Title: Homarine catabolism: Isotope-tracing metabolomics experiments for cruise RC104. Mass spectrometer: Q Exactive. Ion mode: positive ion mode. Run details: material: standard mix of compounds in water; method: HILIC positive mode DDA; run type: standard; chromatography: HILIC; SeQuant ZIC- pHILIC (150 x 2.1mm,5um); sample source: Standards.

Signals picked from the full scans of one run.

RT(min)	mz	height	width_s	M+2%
10.85	202.0686	2.7e4	20	-
10.85	126.0551	1.4e4	25	-
10.85	208.1180	1.1e4	12	-
10.85	245.9685	1.1e4	31	-
10.88	84.0450	2.6e4	28	-
10.88	142.0349	2.2e4	17	-
10.88	188.0918	1.8e4	25	-
10.88	215.0885	1.3e4	21	-
10.88	93.0219	8.6e3	42	-
10.88	161.9988	7.3e3	10	-
10.90	96.0449	1.8e4	30	-
10.90	90.5264	1.1e4	27	-
10.90	88.0891	7.3e3	18	-
10.92	95.0495	2.1e4	8	-
10.92	164.0169	1.1e4	18	-
10.92	99.9878	7.8e3	39	-
10.92	178.0710	7.8e3	13	-
10.92	524.8972	6.6e3	15	-
10.94	107.0706	1.3e4	32	-
10.94	176.0918	1.1e4	21	-
10.94	390.9396	1.1e4	48	-
10.94	72.0451	8.4e3	8	-
10.94	498.9148	8.4e3	15	-
10.94	143.0665	7.7e3	11	-
10.94	221.9869	7.3e3	15	-
10.94	268.9771	6.8e3	19	-
10.97	183.0615	2.3e4	29	-
10.97	236.9532	1.5e4	95	-
10.97	184.0455	1.2e4	22	-
10.97	244.9346	1.0e4	17	-
10.97	148.0968	9.7e3	22	-
10.97	497.9185	8.6e3	27	-
10.97	83.0861	8.6e3	17	-
10.97	254.9655	8.5e3	33	-
10.97	224.9874	7.6e3	18	-
10.99	184.0568	1.1e4	30	-
10.99	224.0367	9.8e3	29	-
10.99	542.9402	9.8e3	36	-
10.99	121.9733	9.1e3	32	-
10.99	159.0157	8.2e3	13	-
